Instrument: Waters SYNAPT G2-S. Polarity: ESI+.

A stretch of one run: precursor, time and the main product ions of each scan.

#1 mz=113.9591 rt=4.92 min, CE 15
- INTENSE: 52.567, 60.726, 77.839, 78.187, 89.954
- MODERATE: 51.115, 56.938, 70.931, 85.214

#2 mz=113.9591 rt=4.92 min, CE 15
- INTENSE: 63.624, 84.803

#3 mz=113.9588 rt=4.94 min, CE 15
- INTENSE: 53.635, 54.193, 58.191, 74.295, 79.983, 85.815, 86.194, 89.995, 103.493, 111.890

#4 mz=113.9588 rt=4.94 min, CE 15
- INTENSE: 101.598

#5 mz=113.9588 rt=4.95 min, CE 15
- INTENSE: 61.084, 78.910, 79.017, 113.958

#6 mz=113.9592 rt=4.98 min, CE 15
- INTENSE: 51.975, 58.985, 71.887, 101.893, 101.956, 109.019

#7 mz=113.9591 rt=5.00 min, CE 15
- INTENSE: 53.103, 53.769, 56.201, 60.113, 65.885, 74.770, 75.674, 82.737, 87.119, 89.395, 101.756

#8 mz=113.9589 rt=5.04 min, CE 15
- INTENSE: 50.221, 66.352, 70.998, 78.631, 98.185

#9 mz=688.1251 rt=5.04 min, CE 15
- INTENSE: 261.117
- MODERATE: 136.053, 136.057, 262.117, 298.975, 348.055
- FAINT: 99.051, 142.084, 175.042, 177.042, 183.102, 210.017, 253.716, 262.122, 363.772, 425.257, 516.595, 528.750, 545.642, 564.737, 688.124, 688.134

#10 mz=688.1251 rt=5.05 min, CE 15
- INTENSE: 136.055, 261.112, 261.117
- MODERATE: 115.046, 184.095, 243.104, 348.057
- FAINT: 61.010, 72.040, 81.066, 114.034, 119.030, 132.044, 142.078, 159.051, 290.195, 391.706, 412.235, 428.028, 555.312, 645.711, 688.125

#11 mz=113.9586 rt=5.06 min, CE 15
- INTENSE: 57.627, 64.094, 66.176, 70.255, 70.978, 95.193, 110.359
- MODERATE: 62.906

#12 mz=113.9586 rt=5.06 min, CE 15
- INTENSE: 72.935, 82.764

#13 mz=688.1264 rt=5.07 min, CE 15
- INTENSE: 261.116
- MODERATE: 136.056, 262.114, 348.052, 348.060, 528.648, 688.120
- FAINT: 132.046, 137.058, 142.083, 151.885, 210.844, 263.111, 263.128, 316.281, 341.361, 365.366, 406.810, 445.250, 561.696, 621.420, 649.968

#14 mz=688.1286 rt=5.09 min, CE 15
- INTENSE: 261.114
- MODERATE: 136.056, 243.105, 348.054
- FAINT: 51.928, 73.003, 103.109, 136.159, 142.081, 159.052, 211.806, 218.192, 261.317, 262.120, 263.111, 471.143, 473.850, 476.502, 498.523, 541.860, 591.633, 607.552

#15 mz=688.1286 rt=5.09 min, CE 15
- INTENSE: 261.113
- MODERATE: 262.119, 263.114, 354.966, 688.125
- FAINT: 119.031, 132.045, 136.053, 159.055, 192.038, 243.108, 243.113, 262.126, 323.042, 346.103, 348.051, 348.059, 401.099, 502.165, 512.069, 546.025, 570.960

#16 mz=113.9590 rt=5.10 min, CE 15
- INTENSE: 51.935, 64.952, 98.898, 103.009

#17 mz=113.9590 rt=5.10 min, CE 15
- INTENSE: 57.650, 66.853

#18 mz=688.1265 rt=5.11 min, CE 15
- INTENSE: 261.115, 348.055
- MODERATE: 136.055, 262.118
- FAINT: 66.915, 72.040, 100.058, 127.937, 132.040, 141.061, 262.125, 263.071, 263.113, 353.817, 429.008, 434.988, 435.811, 565.751, 598.857, 612.999, 688.121, 688.135

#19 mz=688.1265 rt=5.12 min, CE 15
- INTENSE: 261.116
- MODERATE: 136.057, 142.082, 231.102, 262.122, 348.055, 349.055, 585.477, 648.465
- FAINT: 99.052, 132.042, 144.008, 152.917, 159.057, 243.103, 244.100, 262.115, 398.843, 401.259, 524.992, 599.645, 641.869

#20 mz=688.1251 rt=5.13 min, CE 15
- INTENSE: 261.115
- FAINT: 88.018, 130.082, 133.068, 136.057, 137.061, 176.184, 243.746, 262.119, 279.140, 279.785, 292.718, 348.052, 348.059, 349.052, 362.943, 452.654, 493.232, 539.333, 607.612, 643.690, 688.134

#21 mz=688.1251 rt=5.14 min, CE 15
- INTENSE: 261.115
- MODERATE: 262.117, 348.056
- FAINT: 99.051, 108.040, 130.099, 132.044, 136.055, 183.035, 227.744, 243.106, 261.729, 263.117, 264.118, 417.336, 498.523, 514.014, 604.055, 644.375, 644.616, 671.927, 688.131

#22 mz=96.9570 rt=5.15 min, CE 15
- INTENSE: 53.105, 53.353, 55.564, 60.117, 63.672, 66.954, 82.976, 82.998, 83.444, 93.379, 93.828

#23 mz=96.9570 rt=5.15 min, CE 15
- INTENSE: 76.522, 84.513, 85.168

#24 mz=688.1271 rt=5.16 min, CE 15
- INTENSE: 136.054, 261.115
- MODERATE: 184.090, 262.119
- FAINT: 88.018, 104.889, 113.055, 132.041, 143.120, 159.054, 226.180, 243.104, 248.779, 263.113, 264.122, 348.051, 405.862, 414.088, 474.833, 535.064, 634.421, 688.128

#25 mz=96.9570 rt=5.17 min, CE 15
- INTENSE: 51.512, 56.559, 58.132, 58.176, 63.325, 68.095, 70.011, 73.583, 75.851
- MODERATE: 85.295

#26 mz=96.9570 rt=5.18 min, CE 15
- INTENSE: 81.403

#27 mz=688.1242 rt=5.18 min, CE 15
- INTENSE: 261.115
- MODERATE: 136.057, 348.055
- FAINT: 99.047, 111.062, 229.131, 243.100, 243.108, 244.106, 262.074, 262.119, 263.109, 272.217, 279.006, 306.077, 418.780, 523.425, 533.065, 570.620, 583.082, 650.219, 688.115

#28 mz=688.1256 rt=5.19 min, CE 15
- INTENSE: 261.115
- MODERATE: 134.031, 136.057, 348.054
- FAINT: 51.979, 64.015, 130.084, 159.052, 166.082, 218.967, 256.713, 259.799, 262.115, 263.110, 263.127, 286.049, 340.135, 518.407, 545.616, 548.635, 555.014, 688.128

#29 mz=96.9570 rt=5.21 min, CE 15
- INTENSE: 59.816, 67.617, 70.822
- MODERATE: 58.856, 61.202, 78.287

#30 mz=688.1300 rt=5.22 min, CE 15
- INTENSE: 261.116
- MODERATE: 136.055
- FAINT: 130.078, 137.059, 142.085, 164.121, 178.941, 195.158, 205.175, 243.104, 256.071, 262.117, 286.041, 288.065, 317.841, 348.049, 348.060, 349.062, 428.021, 477.450, 673.700, 688.132

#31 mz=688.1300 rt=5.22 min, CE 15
- INTENSE: 261.114
- MODERATE: 111.135, 136.057, 348.055
- FAINT: 72.043, 98.978, 141.040, 142.083, 228.052, 240.011, 243.106, 262.120, 263.109, 268.079, 271.758, 310.713, 428.854, 498.058, 512.065, 512.923, 562.330, 688.125

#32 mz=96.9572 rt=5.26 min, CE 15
- INTENSE: 65.913, 75.997, 85.002
- MODERATE: 50.955

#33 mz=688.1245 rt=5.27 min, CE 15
- INTENSE: 136.057, 261.115, 348.056
- MODERATE: 262.120, 688.123
- FAINT: 113.054, 132.041, 137.057, 159.052, 175.048, 261.271, 262.112, 263.116, 284.955, 288.983, 311.024, 311.099, 341.025, 349.060, 357.135, 393.827, 483.323

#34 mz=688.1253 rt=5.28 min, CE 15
- INTENSE: 261.117
- MODERATE: 136.057, 243.109, 348.058, 688.125
- FAINT: 65.079, 70.027, 113.054, 113.058, 132.042, 153.930, 166.062, 184.085, 184.092, 204.843, 215.906, 227.072, 262.123, 348.048, 428.012, 648.537, 649.858

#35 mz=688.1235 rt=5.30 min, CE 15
- INTENSE: 261.115
- MODERATE: 136.056, 262.120, 348.056
- FAINT: 62.943, 63.032, 72.041, 132.041, 133.991, 137.055, 141.044, 159.055, 231.107, 243.103, 252.715, 263.111, 329.752, 339.083, 521.624, 634.451, 688.115, 688.134

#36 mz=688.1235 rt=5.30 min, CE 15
- INTENSE: 136.057, 261.116
- MODERATE: 348.058, 688.133
- FAINT: 98.880, 119.029, 124.069, 131.024, 132.040, 132.044, 159.053, 194.874, 243.107, 262.112, 262.119, 262.125, 263.118, 272.764, 273.036, 348.047, 348.255, 428.022

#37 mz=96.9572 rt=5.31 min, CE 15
- INTENSE: 63.996, 64.160, 67.065, 72.984, 93.541

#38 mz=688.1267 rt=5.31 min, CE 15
- INTENSE: 136.056, 261.115
- MODERATE: 262.119, 263.114, 348.049
- FAINT: 72.041, 101.004, 130.082, 132.041, 159.055, 178.067, 232.112, 240.785, 243.107, 334.326, 339.124, 349.059, 350.064, 381.776, 428.013, 632.562, 688.135

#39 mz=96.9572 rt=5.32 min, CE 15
- INTENSE: 93.048

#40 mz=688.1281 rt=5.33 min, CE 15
- INTENSE: 261.115
- MODERATE: 136.057, 262.121, 348.056
- FAINT: 54.982, 124.071, 137.060, 142.082, 159.053, 210.792, 223.853, 243.108, 332.794, 342.086, 395.776, 497.955, 556.751, 586.182, 621.778, 635.788, 667.610, 683.278

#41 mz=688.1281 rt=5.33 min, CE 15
- INTENSE: 136.056, 261.116, 348.055
- MODERATE: 142.082, 159.052, 185.210, 262.117, 263.114, 688.129
- FAINT: 97.025, 99.051, 130.025, 131.027, 132.041, 137.056, 175.045, 243.107, 268.333, 364.364, 512.068, 571.074, 669.100

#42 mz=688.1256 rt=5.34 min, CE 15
- INTENSE: 261.115
- MODERATE: 136.056, 262.121, 348.056
- FAINT: 136.104, 149.073, 166.084, 211.076, 243.107, 252.798, 261.887, 263.116, 264.115, 313.854, 320.081, 339.823, 435.870, 465.077, 485.958, 522.396, 604.613, 688.123

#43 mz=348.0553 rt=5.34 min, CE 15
- INTENSE: 92.020, 119.030, 136.056, 204.825, 311.120
- MODERATE: 97.024, 137.064, 144.857, 201.817, 204.819, 205.822, 220.874, 222.876, 248.745, 270.841, 276.886, 310.937

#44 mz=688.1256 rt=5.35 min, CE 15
- INTENSE: 261.115
- MODERATE: 136.055, 262.118, 348.056
- FAINT: 57.030, 80.029, 87.018, 175.047, 232.234, 243.104, 251.081, 262.112, 262.126, 264.128, 279.897, 357.133, 427.895, 429.022, 521.750, 609.726, 688.118, 688.131

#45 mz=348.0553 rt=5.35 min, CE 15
- INTENSE: 136.056, 159.033, 185.060, 266.822, 290.819, 316.153, 330.067
- MODERATE: 111.887, 137.053, 156.885, 170.919, 201.880, 204.830, 205.823, 214.819, 217.950, 228.791, 246.971, 252.832, 270.830, 297.155, 328.007

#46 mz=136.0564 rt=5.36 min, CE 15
- INTENSE: 51.973, 52.161, 52.227, 73.737, 83.495, 96.042, 99.689
- MODERATE: 89.120

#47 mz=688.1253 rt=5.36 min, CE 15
- INTENSE: 136.057, 261.115, 348.055
- FAINT: 99.051, 112.071, 141.059, 159.050, 184.088, 190.084, 243.101, 262.113, 262.124, 263.112, 263.124, 285.049, 349.056, 468.656, 479.783, 546.399, 640.434, 686.621, 688.120

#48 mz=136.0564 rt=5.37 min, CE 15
- INTENSE: 92.019, 119.031

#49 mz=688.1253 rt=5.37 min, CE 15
- INTENSE: 261.115
- MODERATE: 136.059, 262.116, 348.055, 688.116
- FAINT: 72.041, 124.070, 136.055, 142.078, 142.082, 159.053, 175.048, 195.109, 261.279, 263.113, 264.111, 341.075, 348.048, 350.058, 448.037, 636.240, 674.004

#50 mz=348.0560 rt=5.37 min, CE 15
- INTENSE: 136.058
- MODERATE: 84.955, 128.900, 132.895, 136.062, 141.896, 232.832, 244.882, 271.807, 282.825, 291.015
- FAINT: 131.116, 204.826, 222.829, 229.774, 253.775, 260.864, 266.138, 266.823

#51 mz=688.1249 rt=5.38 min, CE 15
- INTENSE: 261.116
- MODERATE: 136.056, 262.119, 348.050
- FAINT: 99.051, 114.033, 132.042, 136.121, 136.908, 137.061, 152.052, 159.050, 243.105, 250.259, 252.073, 263.113, 348.062, 412.710, 428.012, 591.265, 634.012, 688.127

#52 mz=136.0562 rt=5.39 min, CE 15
- INTENSE: 58.053, 75.954, 81.052, 107.040, 119.860
- MODERATE: 77.034, 111.088

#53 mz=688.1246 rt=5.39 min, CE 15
- INTENSE: 261.114
- MODERATE: 136.057, 142.080, 243.106, 262.117, 262.126, 348.052, 688.125
- FAINT: 85.058, 88.018, 122.018, 133.043, 142.971, 159.052, 175.049, 184.087, 250.083, 262.991, 349.055, 358.443, 397.278, 592.306

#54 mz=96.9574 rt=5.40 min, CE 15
- INTENSE: 92.237

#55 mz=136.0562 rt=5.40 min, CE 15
- INTENSE: 98.957, 124.031

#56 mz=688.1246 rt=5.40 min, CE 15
- INTENSE: 136.057, 261.116
- MODERATE: 262.119, 348.058, 688.129
- FAINT: 73.025, 73.047, 88.016, 141.043, 142.081, 159.053, 243.107, 263.117, 266.260, 325.309, 348.047, 349.062, 357.130, 562.396, 637.928, 676.653, 688.116

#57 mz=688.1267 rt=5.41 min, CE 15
- INTENSE: 261.115
- MODERATE: 136.057, 262.116, 616.167
- FAINT: 72.042, 86.095, 91.028, 119.029, 132.043, 136.180, 184.087, 262.121, 263.109, 275.954, 292.362, 312.126, 348.059, 402.967, 418.078, 425.002, 544.682, 577.415

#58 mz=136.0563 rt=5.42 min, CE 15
- INTENSE: 120.031

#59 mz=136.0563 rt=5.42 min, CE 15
- INTENSE: 89.572

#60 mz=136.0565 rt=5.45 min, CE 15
- INTENSE: 96.355
